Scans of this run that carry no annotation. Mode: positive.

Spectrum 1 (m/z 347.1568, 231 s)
m/z 120.083  58%, 129.100  40%, 130.067  35%, 132.082  48%, 139.041  31%, 153.057  34%, 157.128  100%, 180.099  40%, 190.114  31%, 198.087  31%, 201.093  40%, 211.018  32%, 214.082  32%, 215.090  30%, 217.048  33%, 220.110  32%, 223.070  43%, 229.035  31%, 231.101  31%, 232.067  49%, 239.069  44%, 255.131  31%, 257.067  33%, 265.088  33%, 267.062  71%, 269.125  33%, 272.092  36%, 283.093  48%, 285.077  47%, 286.080  33%, 298.108  36%, 299.136  32%, 303.131  31%, 303.167  47%, 345.187  67%, 347.153  75%.

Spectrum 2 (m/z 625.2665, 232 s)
m/z 120.078  14%, 129.102  9%, 136.072  9%, 140.070  7%, 173.074  8%, 187.140  10%, 201.126  14%, 206.087  8%, 221.133  7%, 229.115  12%, 229.156  9%, 239.112  8%, 260.091  8%, 261.154  8%, 287.949  13%, 316.117  9%, 324.090  7%, 331.953  9%, 335.137  9%, 338.131  9%, 339.056  8%, 344.171  8%, 360.137  9%, 417.165  13%, 453.139  9%, 458.136  8%, 477.996  11%, 540.005  20%, 541.013  9%, 566.207  9%, 607.253  10%, 622.031  100%, 622.265  13%, 623.028  40%, 623.281  8%, 625.267  41%.

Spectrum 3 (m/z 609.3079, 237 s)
m/z 121.092  28%, 133.065  24%, 136.076  37%, 141.101  33%, 143.120  27%, 155.071  21%, 177.097  21%, 180.100  34%, 201.121  30%, 203.120  21%, 223.112  34%, 225.092  22%, 229.120  25%, 245.107  22%, 261.162  25%, 263.137  32%, 279.119  27%, 279.140  26%, 280.140  37%, 284.099  29%, 292.100  32%, 300.131  23%, 303.106  23%, 318.169  21%, 346.156  22%, 347.170  23%, 357.183  27%, 359.184  22%, 396.146  22%, 398.222  21%, 440.178  21%, 461.185  25%, 465.203  21%, 607.233  21%, 607.294  23%, 609.305  100%.

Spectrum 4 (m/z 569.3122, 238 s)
m/z 120.082  9%, 123.044  7%, 129.069  8%, 132.065  7%, 132.097  8%, 155.070  20%, 164.076  8%, 171.113  11%, 183.147  7%, 184.114  8%, 201.121  8%, 210.077  7%, 217.110  10%, 217.132  7%, 227.178  8%, 229.154  17%, 231.104  8%, 233.097  7%, 237.127  7%, 245.112  15%, 245.173  8%, 251.103  8%, 269.132  11%, 280.171  7%, 285.095  7%, 291.064  11%, 326.218  12%, 342.148  8%, 361.146  8%, 406.152  7%, 483.160  8%, 526.224  7%, 566.247  10%, 566.305  8%, 567.265  12%, 569.312  100%.

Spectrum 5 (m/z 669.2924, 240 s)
m/z 116.070  7%, 136.073  7%, 143.115  8%, 155.069  15%, 156.079  7%, 166.091  11%, 168.103  8%, 181.087  7%, 188.078  7%, 197.127  7%, 199.175  11%, 200.103  12%, 209.090  7%, 215.142  11%, 227.103  10%, 229.123  9%, 240.177  9%, 245.116  7%, 249.125  7%, 288.119  7%, 314.201  8%, 316.132  8%, 319.127  7%, 340.185  7%, 357.196  7%, 368.145  8%, 373.176  7%, 457.134  7%, 474.136  7%, 509.247  7%, 623.277  7%, 666.287  8%, 667.214  10%, 667.267  9%, 667.324  11%, 669.296  100%.

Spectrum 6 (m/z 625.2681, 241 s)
m/z 112.052  5%, 136.078  8%, 143.118  5%, 148.076  6%, 152.070  6%, 158.098  5%, 171.113  6%, 180.100  6%, 181.093  5%, 182.082  6%, 209.127  5%, 213.151  5%, 227.180  6%, 238.072  5%, 273.165  6%, 294.137  5%, 301.051  5%, 315.129  5%, 320.107  5%, 349.128  5%, 393.979  5%, 425.181  5%, 443.162  6%, 449.208  7%, 450.183  6%, 475.989  8%, 518.162  5%, 540.003  11%, 541.017  5%, 558.013  10%, 607.261  10%, 608.253  5%, 622.028  62%, 623.033  30%, 623.245  7%, 625.268  100%.

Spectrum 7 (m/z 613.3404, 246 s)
m/z 120.082  8%, 129.101  9%, 130.065  6%, 143.119  6%, 148.071  6%, 149.058  6%, 155.070  9%, 171.109  10%, 173.081  7%, 173.129  7%, 185.097  7%, 205.043  6%, 213.123  7%, 215.140  11%, 222.109  6%, 223.104  7%, 225.074  6%, 229.154  8%, 233.116  6%, 243.135  7%, 286.140  6%, 290.079  7%, 292.095  23%, 305.130  7%, 310.146  6%, 312.132  6%, 324.184  6%, 327.100  8%, 327.130  7%, 328.147  7%, 339.172  6%, 369.154  6%, 489.227  6%, 598.264  9%, 611.271  8%, 613.342  100%.

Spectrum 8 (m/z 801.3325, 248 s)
m/z 141.054  16%, 155.070  23%, 156.077  12%, 159.066  13%, 174.093  10%, 177.052  11%, 192.099  11%, 196.108  11%, 200.133  10%, 223.108  11%, 229.152  11%, 232.101  10%, 235.112  11%, 255.093  12%, 285.090  12%, 288.120  11%, 295.059  13%, 314.125  10%, 339.125  10%, 374.203  12%, 391.113  13%, 417.174  15%, 429.234  10%, 430.116  13%, 442.215  10%, 463.109  10%, 463.158  11%, 480.163  10%, 531.183  11%, 687.240  12%, 741.313  10%, 755.291  12%, 783.323  14%, 798.313  13%, 799.414  15%, 801.330  100%.

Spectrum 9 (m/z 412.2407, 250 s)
m/z 120.079  100%, 137.064  15%, 138.058  15%, 140.103  14%, 150.059  21%, 155.072  19%, 156.098  14%, 159.089  27%, 166.080  14%, 170.057  17%, 172.074  18%, 180.101  33%, 181.093  14%, 183.110  17%, 185.066  15%, 187.084  22%, 196.097  16%, 198.107  20%, 201.118  14%, 213.093  15%, 217.050  16%, 220.077  15%, 233.168  15%, 261.105  19%, 263.110  17%, 263.140  23%, 272.175  23%, 280.149  17%, 296.164  16%, 309.115  17%, 314.148  15%, 323.114  16%, 355.158  15%, 410.181  24%, 410.213  21%, 412.243  40%.

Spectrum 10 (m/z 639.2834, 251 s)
m/z 99.044  5%, 117.069  5%, 120.078  5%, 136.077  5%, 141.051  7%, 143.031  8%, 182.083  4%, 199.187  6%, 214.107  5%, 215.134  6%, 227.102  7%, 228.124  4%, 233.159  4%, 245.108  10%, 281.067  5%, 298.106  5%, 311.133  5%, 312.144  4%, 315.135  7%, 323.148  4%, 325.096  5%, 330.130  5%, 335.132  10%, 340.183  4%, 341.186  5%, 379.169  6%, 417.173  11%, 418.176  5%, 431.196  4%, 452.222  5%, 457.109  5%, 621.267  7%, 622.286  11%, 623.236  5%, 637.278  4%, 639.284  100%.

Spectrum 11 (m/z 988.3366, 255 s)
m/z 141.055  10%, 147.043  11%, 155.069  16%, 155.118  18%, 156.072  7%, 171.151  9%, 172.141  9%, 173.083  7%, 176.103  20%, 177.056  6%, 191.087  7%, 199.099  7%, 204.100  19%, 205.102  10%, 221.127  12%, 229.148  6%, 273.157  9%, 275.176  14%, 292.201  68%, 309.075  25%, 310.073  9%, 347.149  8%, 353.148  6%, 402.245  6%, 420.243  7%, 438.260  35%, 439.268  8%, 471.125  6%, 535.282  5%, 600.273  5%, 652.274  6%, 688.250  6%, 908.373  100%, 909.383  52%, 910.392  21%, 911.381  6%.

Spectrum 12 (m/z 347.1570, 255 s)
m/z 120.084  23%, 121.035  20%, 123.044  45%, 137.061  20%, 143.086  20%, 147.050  23%, 148.120  20%, 154.085  22%, 161.054  20%, 164.071  20%, 177.057  21%, 178.083  21%, 180.101  100%, 189.052  29%, 197.076  26%, 200.102  21%, 204.065  23%, 206.073  21%, 213.133  23%, 216.099  28%, 225.116  23%, 229.095  23%, 230.110  22%, 230.139  22%, 231.112  21%, 243.032  20%, 272.119  21%, 273.091  21%, 283.095  30%, 288.173  20%, 328.181  23%, 329.115  23%, 331.110  20%, 331.168  24%, 345.128  24%, 347.156  49%.

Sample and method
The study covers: Homo sapiens, Rattus norvegicus
Mass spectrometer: maXis
Preparation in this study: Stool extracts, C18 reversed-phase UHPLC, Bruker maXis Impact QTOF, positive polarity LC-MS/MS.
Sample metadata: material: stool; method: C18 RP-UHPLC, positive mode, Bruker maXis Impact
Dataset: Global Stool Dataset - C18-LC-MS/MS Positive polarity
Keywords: Stool
